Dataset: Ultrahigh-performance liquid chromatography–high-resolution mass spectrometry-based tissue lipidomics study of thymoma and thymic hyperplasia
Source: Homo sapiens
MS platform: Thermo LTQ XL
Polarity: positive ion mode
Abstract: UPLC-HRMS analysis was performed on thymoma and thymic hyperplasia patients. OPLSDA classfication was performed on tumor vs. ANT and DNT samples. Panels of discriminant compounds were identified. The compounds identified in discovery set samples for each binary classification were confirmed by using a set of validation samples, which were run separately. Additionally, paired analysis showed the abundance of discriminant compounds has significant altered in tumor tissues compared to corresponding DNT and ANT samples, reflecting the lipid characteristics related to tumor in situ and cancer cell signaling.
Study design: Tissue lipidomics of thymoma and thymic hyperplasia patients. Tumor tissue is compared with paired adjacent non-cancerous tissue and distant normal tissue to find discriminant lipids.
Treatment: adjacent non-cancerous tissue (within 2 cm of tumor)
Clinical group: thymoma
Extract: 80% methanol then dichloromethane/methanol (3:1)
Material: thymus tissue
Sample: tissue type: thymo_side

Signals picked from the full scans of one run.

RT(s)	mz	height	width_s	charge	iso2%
851	178.037	6.1e3	15	-	-
851	464.371	6.0e3	28	-	-
851	1125.796	3.7e3	6	-	-
852	664.586	6.8e4	7	1	-
852	640.574	1.0e4	7	-	-
853	675.673	7.5e3	9	1	-
853	706.573	3.7e3	9	-	-
853	849.702	3.3e3	5	1	-
854	716.637	1.8e4	8	1	-
854	630.616	1.8e4	8	1	-
855	852.680	1.6e4	10	1	20
855	688.606	1.1e4	10	1	-
855	813.502	5.0e3	9	3	-
855	198.700	4.5e3	14	-	-
855	775.666	4.5e3	5	-	-
855	432.236	3.2e3	13	-	-
856	825.658	1.4e4	7	2	-
856	814.751	1.1e4	8	-	-
856	196.808	9.5e3	5	-	-
856	813.568	9.4e3	10	-	-
856	813.813	8.0e3	9	1	-
856	951.630	7.9e3	9	1	-
856	814.815	4.2e3	6	-	-
856	813.315	3.8e3	5	-	-
856	813.374	3.8e3	4	2	-
857	883.645	6.8e4	8	1	11
857	835.662	5.5e4	8	1	11
857	732.588	1.6e4	9	1	-
857	814.643	1.4e4	14	1	-
857	814.598	6.8e3	8	-	-
857	813.446	5.2e3	5	3	-
857	855.648	4.8e3	6	-	-
857	813.411	4.4e3	6	2	-
857	851.636	4.1e3	7	-	-
857	813.402	3.2e3	6	2	-
857	813.333	3.2e3	10	-	-
858	972.732	6.3e4	7	1	18
858	203.423	1.2e4	10	-	-
858	1017.622	6.7e3	12	1	-
858	203.674	5.8e3	11	-	-
858	814.779	5.6e3	7	-	-
858	813.933	4.4e3	5	-	-
858	794.781	4.4e3	10	-	-
858	814.872	4.2e3	9	-	-
858	203.549	3.6e3	6	-	-
858	795.670	3.3e3	9	-	-
859	198.689	5.4e3	13	-	-
859	813.432	5.1e3	9	3	-
859	814.569	4.7e3	10	-	-
859	815.916	3.5e3	8	-	-
860	892.675	6.5e3	6	-	-
860	198.698	5.4e3	21	-	-
860	738.621	4.1e3	51	-	-
860	813.470	3.7e3	6	-	-
861	787.597	1.9e4	9	1	-
861	842.659	1.7e4	10	1	-
861	826.676	4.4e3	13	-	-
861	200.132	3.8e3	6	-	-
861	112.050	3.1e3	35	-	-
862	594.580	4.5e4	7	1	-
862	198.696	7.9e3	8	-	-
862	788.777	6.8e3	5	-	-
862	991.609	6.7e3	11	-	-
862	197.170	4.8e3	10	-	-
862	866.661	4.8e3	6	-	-
862	780.633	4.2e3	44	-	-
862	128.070	3.6e3	52	-	-
863	691.669	7.0e4	8	1	9
863	857.629	4.8e4	9	1	15
863	946.715	2.3e4	7	1	15
863	196.811	1.2e4	7	-	-
863	196.920	1.0e4	10	-	-
863	639.638	1.0e4	9	1	-
863	799.645	9.5e3	7	2	-
863	925.615	6.9e3	9	-	-
863	787.447	5.1e3	6	3	-
863	787.431	4.4e3	4	3	-
864	839.697	6.3e4	8	1	12
864	809.648	3.8e4	8	1	11
864	628.599	1.4e4	11	-	-
864	812.654	1.2e4	10	2	-
864	788.622	8.7e3	7	-	-
864	273.493	6.9e3	17	-	-
864	668.593	5.0e3	6	-	-
864	198.693	4.8e3	28	-	-
864	580.600	4.8e3	7	-	-
864	825.621	4.4e3	7	-	-
864	495.567	3.8e3	34	-	-
865	787.556	7.6e3	5	-	-
865	425.361	4.5e3	22	-	-
865	632.616	3.9e3	16	-	-
865	787.990	3.5e3	6	-	-
866	429.312	4.7e3	13	-	-
866	618.208	3.5e3	13	-	-
866	1018.628	3.1e3	7	-	-
867	665.653	3.7e4	6	1	8
867	664.585	9.9e3	10	-	-
867	787.614	7.8e3	4	-	-
867	692.615	6.6e3	8	1	-
867	771.635	6.4e3	7	-	-
